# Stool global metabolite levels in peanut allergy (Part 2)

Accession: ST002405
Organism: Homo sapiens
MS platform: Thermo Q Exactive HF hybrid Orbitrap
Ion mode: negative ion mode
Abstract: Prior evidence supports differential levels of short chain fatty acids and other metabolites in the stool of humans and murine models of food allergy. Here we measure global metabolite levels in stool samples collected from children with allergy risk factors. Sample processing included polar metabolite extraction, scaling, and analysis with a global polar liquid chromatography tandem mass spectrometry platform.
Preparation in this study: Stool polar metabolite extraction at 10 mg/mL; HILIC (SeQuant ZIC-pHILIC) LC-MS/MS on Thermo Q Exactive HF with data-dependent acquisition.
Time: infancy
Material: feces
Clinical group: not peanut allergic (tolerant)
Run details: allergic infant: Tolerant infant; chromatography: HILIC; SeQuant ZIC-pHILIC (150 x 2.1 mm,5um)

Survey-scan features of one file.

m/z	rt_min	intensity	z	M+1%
154.0115	12.01	5.3e5	-	-
137.0399	12.04	4.9e5	-	-
147.0617	12.04	4.1e5	-	-
156.0295	12.07	5.9e5	1	5
132.0566	12.07	4.0e5	-	-
142.0502	12.09	1.4e6	-	-
202.0353	12.09	4.6e5	1	9
161.0448	12.11	3.9e6	1	3
228.1716	12.11	2.2e6	-	-
74.0236	12.11	5.4e5	-	-
104.0343	12.15	1.9e6	1	1
173.0086	12.15	1.5e6	1	4
100.9846	12.18	7.4e5	-	-
217.0827	12.18	6.9e5	-	-
341.1086	12.22	4.1e5	-	-
116.9949	12.27	5.5e5	-	-
131.0817	12.29	2.7e6	1	4
196.0697	12.29	3.6e5	-	-
174.0877	12.32	1.6e7	1	4
146.9966	12.32	1.8e6	-	-
117.0183	12.36	1.6e8	1	4
129.0183	12.36	8.5e6	1	2
73.0284	12.36	3.0e6	1	2
99.0077	12.36	1.1e6	-	-
147.0290	12.39	1.6e8	1	5
295.0668	12.39	6.1e5	1	10
303.0527	12.39	5.5e5	1	10
103.0390	12.39	4.5e5	1	5
117.0415	12.41	1.8e6	1	2
116.9953	12.43	2.0e6	1	3
146.9973	12.43	1.6e6	1	5
147.0621	12.43	1.2e6	-	-
147.0621	12.50	7.6e5	1	7
191.0192	12.55	1.8e6	1	4
85.0284	12.55	7.1e5	1	2
122.0238	12.55	6.1e5	-	-
177.0399	12.57	4.3e5	1	4
145.0134	12.72	2.7e7	1	5
101.0233	12.72	4.4e6	1	1
359.0619	12.76	3.8e5	-	-
103.0026	12.95	3.0e7	1	3
515.1253	12.95	5.3e5	-	-
503.1620	13.04	5.8e5	1	16
146.0451	13.04	4.8e5	-	-
133.0403	13.15	3.9e5	1	5
133.0133	13.19	6.3e7	1	5
115.0026	13.19	3.0e6	1	2
487.1668	13.26	4.2e5	1	23
147.0291	13.32	1.6e6	-	-
146.0451	13.32	6.9e5	-	-
179.0555	13.37	8.3e5	1	4
217.1192	13.50	4.9e5	1	5
245.1254	13.52	3.6e5	1	7
317.1468	13.74	9.0e5	1	8
157.1339	13.86	3.0e6	1	5
665.2158	14.09	7.7e6	1	26
203.1034	14.28	8.9e5	1	4
224.1402	14.65	4.1e5	-	-
88.9870	14.83	2.4e6	1	1
278.0339	14.92	5.8e5	1	7
209.0299	14.92	4.3e5	1	5
118.9411	14.95	4.7e5	-	-
96.9590	14.97	1.3e7	-	-
138.9698	14.97	3.3e6	1	1
194.9270	14.97	1.1e6	-	-
98.9548	14.97	4.6e5	-	-
191.0192	15.04	4.4e6	1	4
187.1083	15.07	1.9e6	1	5
143.1181	15.14	2.4e7	1	8
685.7470	15.14	7.5e5	2	58
175.0242	15.30	9.5e6	1	5
157.0136	15.30	4.3e5	1	6
787.2871	15.36	1.2e6	2	69
889.8289	15.43	4.6e5	1	11
888.8265	15.51	1.3e6	2	77
129.1024	15.79	5.4e6	1	5
307.1513	16.12	8.6e5	1	8
252.1467	17.55	1.3e7	1	12
131.0817	17.57	4.9e5	-	-
171.1245	18.05	9.7e5	1	4
173.1289	18.46	7.0e6	1	8
146.9651	19.29	4.6e5	-	-
145.0973	19.31	5.6e6	1	5
173.1037	20.36	2.6e6	1	4
183.1121	20.43	4.2e5	-	-
74.9927	24.38	5.2e5	-	-
156.9424	26.24	3.8e5	-	-
140.9648	26.24	3.7e5	1	11
206.9494	26.26	8.0e5	-	-
334.8960	26.26	6.2e5	1	3
166.9566	26.28	8.5e6	-	-
188.9387	26.28	7.1e6	-	-
162.9592	26.28	5.8e6	-	-
228.9315	26.28	4.1e6	-	-
294.9035	26.28	1.4e6	1	3
272.9217	26.28	8.6e5	1	3
400.8677	26.28	7.4e5	1	5
140.9773	26.33	6.5e5	-	-
100.9845	26.35	1.5e7	1	0
122.9665	26.35	6.7e6	-	-
80.0106	26.35	1.1e6	1	1
96.9872	26.35	5.7e5	-	-
144.9745	26.37	7.6e6	-	-
184.9673	26.37	3.8e6	-	-
182.9307	27.74	1.1e6	-	-
236.8609	27.74	9.9e5	1	1
220.8868	27.74	7.7e5	1	2
160.9486	27.76	8.9e6	1	1
198.9047	27.76	2.3e6	1	1
72.9686	27.76	1.2e6	-	-
154.9146	27.76	7.7e5	-	-
138.9406	27.76	7.1e5	1	5
260.9055	27.76	5.9e5	1	3
116.9585	27.78	8.6e6	-	-
139.9746	27.78	3.0e6	-	-
95.9846	27.78	1.9e6	1	1
118.9567	27.78	5.1e5	-	-
